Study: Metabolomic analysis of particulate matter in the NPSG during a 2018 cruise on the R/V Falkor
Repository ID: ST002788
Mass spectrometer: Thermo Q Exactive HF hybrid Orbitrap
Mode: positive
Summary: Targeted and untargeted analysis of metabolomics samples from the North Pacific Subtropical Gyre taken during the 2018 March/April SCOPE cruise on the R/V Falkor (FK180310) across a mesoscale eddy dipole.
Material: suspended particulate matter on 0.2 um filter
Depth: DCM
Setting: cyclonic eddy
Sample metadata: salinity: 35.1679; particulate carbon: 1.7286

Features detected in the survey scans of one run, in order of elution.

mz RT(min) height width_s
143.040 18.48 6.4e4 111
95.049 18.54 6.2e4 11
101.985 18.55 7.9e4 341
95.049 18.61 6.2e4 9
110.009 18.61 4.5e4 129
153.033 18.63 1.3e5 314
104.908 18.66 5.0e4 188
90.526 18.68 4.7e4 37
94.546 18.71 3.0e5 59
101.026 18.71 1.6e5 210
140.997 18.71 5.7e4 226
95.050 18.78 6.4e4 17
102.022 18.84 1.9e5 207
118.035 18.84 1.7e5 207
184.057 18.84 6.0e4 58
152.036 18.87 1.0e5 220
143.030 18.87 7.1e4 68
142.054 18.90 1.9e5 338
128.020 18.92 4.6e4 161
253.965 18.96 8.5e4 103
167.013 18.98 1.6e5 301
207.073 18.98 7.5e4 43
169.046 18.98 6.5e4 318
192.062 18.99 1.9e5 320
168.044 18.99 1.7e5 160
224.037 18.99 4.8e4 113
237.987 19.01 2.0e5 210
145.934 19.03 5.1e4 244
95.546 19.03 4.3e4 25
95.049 19.09 6.3e4 7
237.001 19.09 5.6e4 44
125.986 19.09 5.3e4 211
182.024 19.10 1.9e5 323
238.988 19.10 8.5e4 170
95.049 19.16 7.3e4 12
213.099 19.16 5.2e4 17
238.951 19.18 4.6e4 29
94.547 19.19 2.6e5 31
236.953 19.19 9.0e4 45
125.020 19.19 6.7e4 50
345.916 19.19 4.8e4 25
303.959 19.21 5.5e4 73
302.925 19.24 7.6e4 24
112.062 19.24 4.2e4 30
195.975 19.25 2.1e5 52
223.987 19.25 1.3e5 53
267.977 19.25 8.4e4 57
368.897 19.25 5.7e4 23
198.149 19.25 4.2e4 58
94.546 19.27 2.7e5 14
85.077 19.28 8.2e4 44
221.023 19.30 1.9e5 52
179.997 19.30 9.1e4 40
239.964 19.31 6.7e4 53
154.948 19.31 6.6e4 29
178.963 19.33 9.1e4 21
98.991 19.33 8.0e4 19
222.953 19.36 1.1e5 14
220.920 19.37 1.8e5 21
179.011 19.37 1.1e5 26
245.969 19.37 1.0e5 22
289.958 19.37 7.0e4 20
196.974 19.37 5.4e4 19
260.912 19.39 2.2e5 21
218.955 19.39 1.7e5 19
140.017 19.39 1.3e5 33
80.980 19.39 1.2e5 34
164.921 19.39 1.1e5 35
223.021 19.39 7.0e4 36
231.116 19.39 5.2e4 153
288.924 19.42 1.3e5 20
150.001 19.42 1.1e5 26
261.946 19.44 1.3e5 23
116.071 19.44 1.2e5 382
352.896 19.44 1.0e5 24
310.906 19.45 1.1e5 23
123.010 19.45 1.1e5 37
418.869 19.45 9.9e4 21
285.961 19.45 9.7e4 15
220.953 19.45 6.5e4 22
87.056 19.45 6.3e4 67
190.924 19.47 6.9e4 16
142.939 19.47 4.3e4 12
392.856 19.48 1.1e5 20
327.918 19.48 7.0e4 12
230.917 19.48 6.3e4 9
165.012 19.49 1.5e5 36
129.332 19.49 9.7e4 7
335.979 19.49 7.1e4 9
350.899 19.51 3.5e5 24
160.965 19.51 3.4e5 56
482.843 19.51 1.9e5 32
326.884 19.51 1.4e5 15
458.827 19.51 1.0e5 19
118.123 19.51 9.8e4 29
300.905 19.51 9.0e4 19
211.094 19.51 8.7e4 16
180.940 19.51 7.0e4 18
93.022 19.51 6.0e4 58
416.871 19.53 3.2e5 24
174.947 19.53 1.5e5 32
267.121 19.53 9.7e4 20
206.914 19.53 5.8e4 15
108.081 19.53 5.0e4 57
124.087 19.54 2.3e5 21
121.966 19.54 6.7e4 32
266.223 19.54 6.5e4 10
564.791 19.54 6.4e4 9
60.056 19.56 1.6e5 112
376.878 19.56 1.3e5 25
163.000 19.56 1.2e5 38
396.865 19.56 1.0e5 10
95.546 19.56 5.1e4 9
254.914 19.57 2.2e5 33
163.996 19.57 1.2e5 17
654.779 19.57 1.1e5 18
483.844 19.57 9.7e4 14
352.876 19.59 2.4e5 45
327.141 19.59 9.7e4 18
484.840 19.59 9.0e4 15
549.815 19.59 6.0e4 9
129.031 19.60 1.3e5 12
526.834 19.60 1.3e5 10
84.056 19.60 7.0e4 220
96.081 19.60 6.3e4 9
334.865 19.62 2.7e5 33
418.847 19.62 1.5e5 22
148.967 19.62 1.4e5 37
376.860 19.62 9.7e4 15
228.902 19.62 7.7e4 15
254.932 19.63 3.4e5 40
242.914 19.63 2.7e5 25
253.917 19.63 2.5e5 28
80.948 19.63 1.8e5 27
189.957 19.65 8.1e4 31
327.178 19.65 7.3e4 14
548.815 19.66 1.8e5 19
294.952 19.66 1.5e5 42
163.978 19.66 9.7e4 17
325.162 19.66 8.8e4 12
285.131 19.66 7.9e4 22
369.189 19.66 7.3e4 27
237.110 19.68 1.1e5 18
417.872 19.68 1.0e5 18
210.160 19.68 1.0e5 11
341.157 19.68 9.6e4 20
113.071 19.68 8.8e4 42
85.077 19.68 8.6e4 4
165.051 19.68 7.7e4 9
84.912 19.68 6.7e4 8
266.929 19.69 3.1e5 46
234.077 19.69 9.7e4 24
588.807 19.69 9.5e4 29
120.941 19.69 9.5e4 23
128.876 19.69 8.6e4 12
740.779 19.69 8.2e4 4
110.060 19.69 7.5e4 13
129.061 19.71 1.0e5 15
188.948 19.71 9.9e4 9
333.902 19.72 1.6e5 31
398.841 19.72 1.5e5 36
728.320 19.72 1.3e5 13
94.547 19.74 2.3e5 8
438.865 19.74 2.2e5 42
229.950 19.74 1.4e5 44
271.115 19.74 1.1e5 31
386.875 19.74 1.0e5 16
351.900 19.74 9.6e4 24
283.115 19.75 8.4e4 33
75.100 19.75 8.1e4 11
313.163 19.75 7.8e4 32
239.126 19.75 6.7e4 8
598.803 19.75 5.4e4 9
602.348 19.77 1.3e5 26
505.839 19.77 1.2e5 17
151.086 19.77 8.2e4 14
770.814 19.77 8.0e4 8
402.871 19.78 3.5e5 20
532.814 19.78 3.2e5 79
228.941 19.78 1.2e5 30
885.294 19.78 1.2e5 5
293.136 19.78 1.0e5 12
667.792 19.78 9.1e4 7
312.883 19.78 7.5e4 12
336.898 19.80 1.1e5 14
269.136 19.80 1.0e5 35
276.940 19.80 8.9e4 7
237.146 19.80 6.8e4 8
544.829 19.81 2.2e5 32
780.836 19.81 1.3e5 13
255.121 19.81 1.2e5 4
64.987 19.81 8.1e4 12
392.856 19.81 7.7e4 6
210.943 19.81 7.2e4 7
440.829 19.83 3.4e5 24
227.971 19.84 2.6e5 35
94.547 19.84 2.4e5 6
637.782 19.84 2.0e5 14
294.874 19.84 1.7e5 10
313.997 19.84 1.6e5 22
311.146 19.84 1.3e5 33
743.748 19.84 1.2e5 15
790.823 19.84 1.2e5 8
186.912 19.84 1.2e5 41
243.948 19.84 1.1e5 28
315.907 19.84 9.7e4 11
188.948 19.84 8.9e4 12
215.128 19.84 8.9e4 6
855.767 19.84 8.3e4 6
782.737 19.86 1.9e5 10
444.855 19.86 1.8e5 21
334.898 19.86 1.7e5 38
128.991 19.86 1.0e5 7
70.066 19.86 8.3e4 15
130.967 19.86 6.8e4 4
666.821 19.87 9.5e4 11
615.800 19.87 8.6e4 10
426.851 19.89 1.9e5 37
677.775 19.89 1.4e5 23
655.331 19.89 1.2e5 6
706.841 19.89 8.8e4 7
714.764 19.89 8.5e4 7
616.796 19.89 8.1e4 19
442.863 19.90 3.2e5 56
253.105 19.90 2.3e5 16
625.792 19.90 2.2e5 11
227.391 19.90 1.5e5 29
102.975 19.90 1.1e5 9
295.152 19.90 1.1e5 6
455.846 19.90 8.9e4 6
751.774 19.90 7.3e4 5
128.878 19.92 1.4e5 16
517.865 19.92 1.3e5 14
125.082 19.92 1.2e5 9
267.121 19.92 1.2e5 17
202.917 19.92 1.0e5 7
815.748 19.92 9.8e4 11
805.756 19.92 9.5e4 7
444.906 19.92 9.5e4 10
403.872 19.92 8.4e4 5
783.777 19.93 1.2e5 7
149.024 19.93 1.1e5 7
294.914 19.93 7.7e4 5
329.157 19.95 1.2e5 41
386.875 19.96 1.2e5 9
95.061 19.96 1.0e5 10
226.905 19.98 1.7e5 36
478.338 19.98 8.9e4 7
793.763 19.99 1.5e5 18
348.878 19.99 1.1e5 43
211.094 19.99 7.7e4 5
106.087 19.99 7.0e4 8
638.778 20.01 1.9e5 59
549.804 20.01 1.7e5 6
593.807 20.01 1.0e5 15
359.895 20.01 9.2e4 21
235.850 20.01 8.6e4 6
750.801 20.01 8.3e4 6
271.115 20.01 8.1e4 7
317.917 20.02 1.2e5 6
233.992 20.02 9.3e4 6
94.547 20.04 3.1e5 12
129.031 20.04 2.2e5 29
84.964 20.04 1.2e5 14
360.896 20.04 1.2e5 28
125.071 20.04 8.6e4 4
604.316 20.04 8.1e4 6
420.851 20.04 8.0e4 8
505.840 20.05 1.0e5 11
748.834 20.05 1.0e5 12
647.779 20.05 1.0e5 10
165.071 20.07 1.6e5 9
121.102 20.07 1.1e5 15
202.180 20.08 1.1e5 6
129.062 20.09 1.8e5 29
186.918 20.09 1.6e5 39
832.314 20.09 1.3e5 5
854.795 20.09 1.2e5 5
128.817 20.09 1.1e5 10
454.843 20.11 1.9e5 45
227.392 20.11 1.7e5 14
659.780 20.11 1.3e5 12
848.715 20.11 1.1e5 18
662.816 20.14 3.0e5 5
374.892 20.14 2.5e5 25
458.875 20.14 2.5e5 46
866.760 20.14 1.8e5 13
60.065 20.14 1.2e5 57
644.840 20.14 1.2e5 9
336.872 20.14 1.1e5 11
64.987 20.14 9.8e4 14
566.839 20.14 8.1e4 13
266.866 20.15 1.9e5 28
798.749 20.15 1.6e5 24
692.750 20.15 1.5e5 39
878.785 20.15 1.4e5 14
611.803 20.15 1.0e5 18
649.824 20.15 9.5e4 11
767.309 20.17 1.4e5 5
94.930 20.17 1.0e5 11
420.853 20.17 1.0e5 7
315.907 20.17 9.9e4 7
695.788 20.17 8.0e4 4
630.783 20.18 3.1e5 35
111.040 20.18 2.7e5 9
160.901 20.18 2.4e5 26
357.860 20.18 1.2e5 15
251.895 20.20 1.8e5 40
330.877 20.21 3.1e5 53
526.834 20.21 2.3e5 7
872.771 20.21 1.9e5 43
725.318 20.21 1.6e5 12
664.789 20.21 1.6e5 8
851.291 20.21 1.5e5 18
689.774 20.21 1.4e5 20
125.082 20.21 1.3e5 21
810.774 20.21 1.3e5 8
310.880 20.21 1.1e5 16
84.964 20.21 1.1e5 6
93.022 20.21 9.1e4 12
838.767 20.23 2.2e5 46
519.836 20.23 1.9e5 17
863.816 20.23 1.9e5 16
793.765 20.23 1.7e5 5
820.291 20.23 1.2e5 10
761.796 20.23 1.2e5 11
594.833 20.23 1.0e5 12
306.858 20.24 1.6e5 28
333.902 20.24 1.3e5 13
242.910 20.24 1.2e5 20
75.056 20.24 1.0e5 5
436.841 20.26 2.7e5 50
586.785 20.26 2.6e5 41
726.790 20.26 2.1e5 35
870.703 20.26 1.5e5 16
372.831 20.26 1.4e5 26
145.931 20.27 1.9e5 52
129.061 20.27 1.8e5 27
290.910 20.27 1.8e5 19
294.952 20.27 1.5e5 20
589.825 20.27 1.5e5 11
109.102 20.27 9.8e4 12
824.765 20.29 1.7e5 21
737.780 20.29 1.0e5 8
631.814 20.30 1.8e5 21
615.814 20.30 1.2e5 20
835.756 20.32 2.2e5 6
647.780 20.32 2.0e5 10
642.807 20.32 1.8e5 49
865.286 20.32 1.7e5 10
780.713 20.32 1.7e5 27
613.338 20.32 1.6e5 9
242.915 20.32 1.6e5 6
549.803 20.32 1.4e5 4
678.815 20.32 1.2e5 11
332.869 20.33 3.4e5 4
124.087 20.33 3.2e5 7
425.853 20.33 2.3e5 89
226.905 20.33 1.9e5 8
124.076 20.33 1.8e5 29
350.899 20.33 1.6e5 7
102.092 20.33 1.3e5 7
295.152 20.33 1.2e5 8
315.937 20.33 1.2e5 18
292.883 20.35 2.8e5 43
625.801 20.35 2.7e5 11
866.761 20.35 1.7e5 4
567.843 20.35 1.5e5 12
768.780 20.35 1.3e5 9
171.099 20.35 1.3e5 12
400.870 20.36 3.7e5 71
610.803 20.36 1.6e5 46
61.049 20.36 1.6e5 48
291.888 20.36 1.5e5 25
851.290 20.36 1.3e5 19
773.756 20.36 1.3e5 13
805.760 20.36 1.3e5 7
776.766 20.38 1.8e5 24
878.786 20.38 1.7e5 39
673.806 20.41 2.6e5 8
684.797 20.41 2.1e5 8
80.954 20.41 1.5e5 40
505.840 20.41 1.4e5 29
640.834 20.42 3.5e5 54
620.824 20.42 2.0e5 29
757.789 20.42 1.9e5 42
851.792 20.42 1.8e5 9
84.964 20.42 1.1e5 6
94.930 20.42 9.9e4 9
799.780 20.44 2.2e5 40
820.292 20.44 1.5e5 7
506.875 20.44 1.3e5 7
95.086 20.44 1.3e5 4
660.779 20.44 1.0e5 9
358.854 20.45 2.9e5 14
820.729 20.45 2.1e5 13
435.856 20.45 1.9e5 5
832.815 20.45 1.9e5 11
589.825 20.45 1.8e5 5
708.311 20.45 1.8e5 19
